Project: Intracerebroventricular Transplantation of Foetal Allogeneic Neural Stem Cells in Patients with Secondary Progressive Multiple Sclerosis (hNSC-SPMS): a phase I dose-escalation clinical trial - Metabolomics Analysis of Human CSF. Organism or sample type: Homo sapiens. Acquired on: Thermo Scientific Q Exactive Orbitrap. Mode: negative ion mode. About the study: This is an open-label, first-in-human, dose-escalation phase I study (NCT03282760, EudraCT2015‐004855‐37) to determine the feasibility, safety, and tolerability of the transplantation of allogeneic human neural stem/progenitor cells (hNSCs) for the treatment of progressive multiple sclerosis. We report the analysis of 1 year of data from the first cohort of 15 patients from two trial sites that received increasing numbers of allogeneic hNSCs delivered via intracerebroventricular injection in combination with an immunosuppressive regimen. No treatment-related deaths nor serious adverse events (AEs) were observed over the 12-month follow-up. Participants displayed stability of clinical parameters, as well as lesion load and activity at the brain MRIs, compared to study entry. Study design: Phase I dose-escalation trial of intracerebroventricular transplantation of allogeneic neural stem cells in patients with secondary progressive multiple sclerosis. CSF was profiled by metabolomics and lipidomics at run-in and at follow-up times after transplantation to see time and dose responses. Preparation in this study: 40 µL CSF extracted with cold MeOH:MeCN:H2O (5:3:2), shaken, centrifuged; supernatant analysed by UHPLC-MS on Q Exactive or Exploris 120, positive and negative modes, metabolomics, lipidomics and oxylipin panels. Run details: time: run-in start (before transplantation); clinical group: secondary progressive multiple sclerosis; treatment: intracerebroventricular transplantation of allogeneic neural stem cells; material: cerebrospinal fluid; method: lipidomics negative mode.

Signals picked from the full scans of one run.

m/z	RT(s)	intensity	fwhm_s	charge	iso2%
284.974	120	2.6e4	6	-	-
361.081	120	2.6e4	6	-	-
1357.249	120	2.5e4	4	-	-
303.003	120	2.2e4	11	-	-
365.031	120	1.6e4	11	-	-
388.275	121	9.3e4	4	-	-
509.064	121	8.7e4	3	-	-
509.010	121	8.5e4	3	1	-
471.066	121	7.1e4	5	-	-
595.101	121	6.1e4	5	1	44
279.164	121	4.0e4	6	-	-
432.305	121	3.7e4	8	-	-
345.034	121	3.6e4	25	-	-
473.063	121	3.4e4	2	-	-
493.124	121	3.0e4	4	-	-
267.172	121	2.7e4	43	-	-
360.084	121	2.7e4	4	-	-
505.018	121	2.6e4	3	-	-
266.963	121	2.2e4	4	-	-
135.047	122	1.2e5	5	1	-
179.904	122	7.0e4	6	-	-
296.512	122	5.6e4	5	-	-
430.017	122	5.2e4	5	-	-
397.066	122	3.6e4	7	-	-
201.061	122	3.1e4	34	-	-
377.021	122	2.6e4	4	-	-
235.145	122	2.3e4	11	-	-
158.858	122	2.2e4	7	-	-
264.983	122	1.9e4	6	-	-
465.093	122	1.8e4	4	-	-
178.502	122	1.7e4	4	-	-
243.053	122	1.4e4	5	-	-
159.945	122	1.1e5	6	-	-
173.024	122	7.0e4	6	-	-
367.213	122	4.4e4	7	-	-
281.015	122	2.9e4	11	-	-
353.201	122	4.5e4	5	-	-
137.026	122	3.7e4	9	-	-
231.135	122	2.4e4	18	-	-
519.103	122	1.9e4	3	-	-
281.249	122	1.9e4	10	-	-
701.334	122	1.9e4	6	-	-
264.135	122	1.7e4	14	-	-
451.024	122	1.5e4	5	-	-
261.136	123	1.6e4	7	-	-
162.066	123	2.3e4	18	-	-
266.151	123	2.2e4	9	-	-
397.226	123	2.1e4	3	-	-
179.093	123	1.7e4	2	-	-
216.114	123	1.7e4	8	-	-
322.178	123	1.4e4	6	-	-
374.993	123	1.2e4	3	-	-
195.014	123	1.2e4	6	-	-
143.107	124	3.1e4	63	-	-
215.009	124	2.0e4	9	-	-
245.151	124	2.0e4	8	-	-
153.002	124	1.6e4	4	-	-
233.154	124	1.1e5	6	-	-
202.029	124	5.5e4	8	-	-
297.581	124	4.5e4	10	-	-
301.145	124	2.5e4	9	-	-
232.109	124	2.1e4	8	-	-
222.684	124	2.0e4	3	-	-
321.211	124	1.7e4	3	-	-
308.162	124	1.6e4	4	-	-
291.201	125	6.3e4	10	-	-
308.198	125	1.8e4	19	-	-
182.093	125	1.8e4	9	-	-
198.124	125	1.7e4	9	-	-
272.151	125	1.5e4	6	-	-
218.093	125	1.3e4	3	-	-
389.876	125	5.6e4	9	1	-
263.140	125	2.0e4	8	-	-
296.517	125	1.9e4	3	-	-
284.170	125	1.8e4	30	-	-
180.077	125	1.5e4	4	-	-
182.118	125	1.3e4	5	-	-
581.049	125	1.3e4	3	-	-
519.297	125	1.3e4	3	-	-
165.066	125	3.4e4	5	-	-
329.074	125	2.4e4	7	-	-
247.170	125	2.4e4	6	-	-
301.167	125	1.7e4	6	-	-
287.995	125	1.6e4	3	-	-
223.120	125	1.5e4	6	-	-
228.205	126	8.4e4	7	-	-
601.059	126	7.4e4	3	-	-
377.986	126	2.5e4	4	-	-
149.060	126	1.6e4	3	-	-
264.136	126	1.5e4	5	-	-
140.071	126	1.0e5	45	-	-
315.022	126	2.8e4	9	-	-
421.227	126	2.6e4	7	-	-
225.160	126	2.3e4	36	-	-
234.158	126	2.2e4	7	-	-
131.060	126	1.6e4	7	-	-
275.152	126	1.6e4	8	-	-
286.203	126	1.5e4	8	-	-
554.347	127	3.5e4	6	-	-
209.093	127	1.9e4	10	-	-
154.050	127	1.9e4	60	-	-
242.140	127	1.8e4	9	-	-
259.119	127	4.4e4	3	-	-
473.283	127	1.9e4	4	-	-
323.190	127	1.6e4	6	-	-
183.077	127	1.4e4	9	-	-
595.122	128	2.2e4	10	-	-
240.160	128	1.6e4	5	-	-
195.077	128	1.3e4	3	-	-
327.094	128	3.8e4	5	-	-
524.135	128	1.8e4	7	-	-
573.091	128	2.4e4	4	-	-
601.111	129	1.7e4	2	-	-
575.089	129	1.6e4	3	-	-
191.107	129	1.2e4	4	-	-
600.110	129	2.7e4	5	-	-
250.145	129	2.6e4	14	-	-
361.081	129	1.6e4	3	-	-
432.124	129	1.4e4	8	-	-
244.155	129	1.4e4	4	-	-
293.180	130	9.2e4	6	1	-
180.102	130	4.1e4	52	-	-
168.102	130	4.1e4	62	-	-
525.041	130	2.2e4	4	-	-
284.170	130	2.0e4	3	-	-
263.152	130	1.6e4	6	-	-
178.087	130	1.5e4	3	-	-
227.108	130	1.5e4	8	-	-
271.941	130	1.3e4	5	-	-
287.995	130	1.3e4	3	-	-
662.057	130	4.9e4	5	1	-
635.037	130	4.9e4	3	-	-
636.038	130	3.3e4	2	-	-
637.035	130	3.3e4	2	-	-
580.362	130	3.2e4	3	-	-
311.063	130	2.1e4	32	-	-
246.125	130	2.0e4	12	-	-
156.102	130	1.8e4	13	-	-
466.112	130	1.7e4	6	-	-
300.263	130	1.2e4	5	-	-
331.053	131	1.1e5	4	1	-
439.069	131	7.8e4	2	1	61
221.129	131	4.7e4	43	-	-
227.165	131	2.6e4	41	-	-
158.081	131	2.4e4	26	-	-
214.144	131	2.2e4	10	-	-
157.061	131	1.7e4	10	-	-
298.247	131	1.6e4	4	-	-
235.120	131	1.6e4	3	-	-
253.217	131	1.1e5	6	-	-
313.043	131	7.0e4	2	-	-
407.086	131	6.2e4	4	-	-
391.020	131	4.0e4	4	-	-
219.113	131	2.9e4	33	-	-
126.904	131	2.4e4	15	-	-
216.124	131	2.2e4	35	-	-
327.233	131	1.9e4	2	-	-
203.093	131	1.6e4	10	-	-
148.051	131	1.4e4	10	-	-
306.182	131	1.3e4	7	-	-
202.029	132	5.2e4	11	-	-
327.180	132	2.2e4	10	-	-
150.055	132	1.8e4	42	-	-
393.080	132	5.3e4	4	-	-
333.138	132	4.4e4	9	-	-
186.113	132	2.7e4	57	-	-
261.042	133	1.1e5	3	-	-
222.318	133	5.1e4	4	-	-
149.200	133	5.0e4	4	-	-
501.070	133	4.9e4	8	-	-
213.149	133	4.1e4	22	-	-
139.087	133	4.0e4	128	-	-
685.116	133	4.0e4	9	-	-
167.090	133	4.0e4	17	-	-
255.196	133	4.0e4	15	-	-
199.133	133	4.0e4	22	-	-
508.121	133	3.3e4	5	-	-
221.049	134	9.5e4	4	-	-
335.569	134	9.5e4	4	-	-
463.096	134	9.1e4	10	-	-
321.063	134	8.3e4	5	-	-
355.001	134	6.5e4	3	-	-
243.036	134	5.9e4	3	-	-
271.013	134	5.9e4	11	-	-
242.221	134	5.3e4	6	-	-
455.049	134	5.1e4	3	-	-
182.082	134	5.0e4	13	-	-
279.172	134	4.2e4	6	-	-
430.687	134	3.9e4	4	-	-
235.979	134	3.8e4	47	-	-
284.162	134	3.5e4	45	-	-
177.066	134	2.4e4	9	-	-
200.128	134	2.0e4	10	-	-
146.071	134	1.9e4	11	-	-
156.066	134	1.6e4	9	-	-
299.259	134	6.5e4	20	-	-
594.123	134	5.7e4	18	-	-
527.020	134	5.7e4	4	-	-
434.012	134	5.5e4	12	-	-
526.091	134	4.9e4	7	-	-
356.997	134	3.7e4	7	-	-
519.103	134	3.5e4	6	-	-
170.081	134	3.5e4	16	-	-
595.101	135	1.0e5	6	1	30
269.212	135	1.0e5	81	-	-
465.093	135	3.7e4	6	-	-
506.016	135	3.4e4	4	-	-
163.087	135	8.5e4	54	-	-
148.076	135	7.4e4	70	-	-
164.821	135	6.4e4	25	-	-
284.974	135	5.3e4	5	-	-
238.678	135	5.3e4	4	-	-
376.024	135	5.2e4	10	-	-
500.073	135	4.7e4	5	-	-
313.657	135	4.5e4	4	-	-
172.097	135	3.8e4	15	-	-
224.676	135	3.0e4	3	-	-
279.233	136	5.8e4	5	-	-
221.129	136	5.8e4	17	-	-
303.003	136	4.1e4	9	-	-
433.030	136	7.4e4	18	-	-
224.140	136	5.2e4	4	-	-
267.054	136	2.1e4	3	-	-
297.153	137	3.6e4	3	-	-
164.071	137	2.9e4	4	-	-
388.284	137	6.1e4	5	-	-
203.028	137	3.9e4	7	-	-
216.123	137	2.4e4	2	-	-
168.066	137	1.8e4	4	-	-
297.244	138	9.5e4	35	-	-
493.070	138	7.1e4	3	1	-
345.033	138	4.6e4	13	-	-
179.056	138	4.0e4	4	-	-
225.185	138	2.5e4	7	-	-
242.140	138	2.2e4	3	-	-
147.055	138	2.1e4	3	-	-
148.820	138	8.9e4	7	-	-
391.020	138	8.4e4	3	-	-
220.995	138	3.2e4	8	-	-
265.156	138	2.5e4	7	-	-
313.043	139	5.4e4	5	-	-
189.103	139	2.6e4	5	-	-
174.113	139	2.4e4	4	-	-
225.160	139	2.4e4	4	-	-
271.228	139	2.3e4	6	-	-
247.031	139	1.2e5	5	-	-
133.985	139	6.5e4	5	-	-
153.002	139	6.1e4	6	-	-
281.980	139	5.0e4	12	-	-
554.346	139	4.6e4	5	-	-
151.987	139	3.8e4	6	-	-
136.972	139	2.5e4	4	-	-
238.155	139	1.8e4	4	-	-
213.185	140	1.0e5	51	-	-
193.035	140	9.6e4	3	-	-
280.982	140	7.7e4	5	-	-
207.087	140	7.5e4	7	-	-
225.062	140	7.0e4	5	-	-
211.046	140	6.4e4	5	-	-
135.047	140	6.2e4	5	-	-
504.036	140	5.4e4	6	-	-
147.029	140	4.9e4	5	-	-
302.023	140	4.1e4	4	-	-
282.978	140	4.1e4	9	-	-
159.975	140	3.7e4	14	-	-
152.985	140	2.6e4	3	-	-
238.969	140	2.4e4	7	-	-
143.107	140	2.4e4	5	-	-
359.048	140	8.4e4	15	-	-
305.198	140	6.0e4	12	-	-
169.034	140	6.0e4	6	-	-
507.014	140	5.0e4	10	-	-
507.048	140	4.3e4	9	-	-
262.156	140	3.6e4	7	-	-
165.816	140	3.5e4	5	-	-
305.964	141	7.6e4	6	-	-
505.018	141	7.6e4	5	-	-
731.067	141	7.5e4	3	1	-
623.126	141	7.0e4	9	-	-
274.972	141	7.0e4	4	-	-
185.154	141	6.9e4	127	-	-
454.069	141	6.9e4	7	-	-
179.019	141	6.8e4	5	-	-
493.124	141	6.7e4	7	-	-
284.992	141	6.6e4	6	-	-
490.999	141	5.4e4	8	-	-
655.068	141	5.3e4	4	-	-
565.018	141	4.2e4	9	-	-
167.090	141	3.8e4	7	-	-
227.165	141	3.6e4	8	-	-
232.924	142	1.1e5	5	-	-
244.997	142	1.1e5	5	-	-
471.066	142	1.1e5	7	1	-
453.073	142	1.1e5	12	-	-
507.139	142	9.7e4	7	-	-
152.005	142	9.5e4	3	-	-
821.118	142	8.8e4	3	-	-
306.961	142	8.5e4	3	-	-
457.064	142	7.9e4	9	-	-
506.016	142	7.5e4	6	-	-
418.959	142	6.9e4	5	-	-
287.045	142	6.4e4	5	-	-
283.995	142	6.2e4	8	-	-
390.266	142	6.0e4	5	-	-
488.108	142	5.5e4	8	-	-
473.109	142	5.0e4	5	-	-
154.946	142	5.0e4	6	-	-
465.093	142	4.3e4	7	-	-
583.029	142	4.3e4	5	-	-
184.097	142	4.2e4	32	-	-
388.862	142	3.8e4	8	-	-
453.091	142	3.7e4	9	-	-
259.119	142	2.9e4	5	-	-
204.026	142	2.1e4	6	-	-
361.081	143	4.3e4	9	-	-
582.104	143	3.5e4	4	-	-
195.015	143	3.3e4	8	-	-
655.422	143	9.5e4	5	-	-
360.085	144	5.5e4	13	-	-
327.094	144	4.8e4	4	-	-
371.120	145	6.0e4	9	-	-
447.081	145	5.9e4	18	-	-
685.116	145	5.3e4	6	-	-
154.097	145	2.6e4	12	-	-
317.072	146	9.5e4	4	-	-
159.945	146	9.2e4	4	-	-
321.063	146	8.7e4	15	-	-
161.071	146	2.9e4	13	-	-
355.999	146	1.1e5	14	-	-
430.017	146	1.0e5	6	-	-
313.657	146	8.4e4	4	-	-
436.206	146	7.9e4	9	-	-
179.904	146	7.7e4	5	-	-
222.124	146	7.4e4	14	-	-
638.035	146	7.3e4	8	-	-
297.582	146	7.0e4	6	-	-
355.001	146	7.0e4	12	-	-
430.686	146	6.9e4	8	3	-
192.981	146	5.7e4	7	-	-
171.113	146	5.7e4	12	-	-
226.144	146	5.6e4	7	-	-
210.124	146	5.4e4	8	-	-
573.090	146	5.2e4	7	-	-
214.144	146	4.6e4	9	-	-
279.172	146	4.6e4	8	-	-
356.997	146	4.4e4	7	-	-
198.113	146	4.3e4	9	-	-
188.082	146	3.9e4	8	-	-
154.086	147	9.7e4	65	-	-
150.066	147	9.0e4	6	-	-
228.160	147	8.3e4	34	-	-
224.671	147	8.0e4	5	-	-
358.993	147	6.7e4	10	-	-
197.129	147	5.9e4	11	-	-
211.145	147	5.0e4	10	-	-
225.757	147	4.6e4	7	-	-
212.129	148	5.4e4	11	-	-
203.029	148	4.8e4	11	-	-
377.039	148	4.0e4	5	-	-
322.051	148	9.5e4	12	-	-
269.151	148	9.1e4	11	-	-
223.145	148	8.6e4	52	-	-
554.347	148	6.2e4	5	-	-
148.820	148	5.4e4	14	-	-
598.082	148	4.8e4	11	-	-
188.129	148	4.0e4	26	-	-
157.086	148	3.5e4	14	-	-
170.081	148	3.2e4	4	-	-
211.109	149	3.5e4	4	-	-
193.035	149	3.4e4	3	-	-
259.119	150	7.5e4	3	-	-
527.020	150	5.9e4	10	-	-
242.176	150	1.1e5	7	-	-
243.060	150	9.9e4	23	-	-
506.052	150	5.9e4	20	-	-
327.094	150	5.3e4	3	-	-
267.054	150	4.4e4	3	-	-
202.029	150	4.2e4	8	-	-
303.003	150	3.9e4	3	-	-
261.042	151	1.1e5	9	-	-
434.012	151	4.5e4	4	-	-
331.053	152	1.1e5	10	-	-
313.042	152	9.9e4	6	-	-
157.097	152	7.6e4	15	-	-
236.992	153	1.0e5	24	-	-
323.047	154	9.5e4	14	-	-
508.031	154	9.0e4	12	-	-
283.995	154	8.8e4	5	-	-
599.080	155	8.3e4	7	-	-
639.033	155	7.2e4	7	-	-
243.036	156	8.4e4	12	-	-
212.129	157	7.9e4	10	-	-
242.039	157	1.1e5	22	-	-
460.836	157	9.2e4	11	-	-
209.129	157	5.1e4	3	-	-
909.188	158	1.1e5	6	-	-
477.249	158	8.9e4	14	-	-
149.071	158	4.8e4	8	-	-
138.055	158	3.6e4	6	-	-
659.027	159	1.1e5	24	1	-
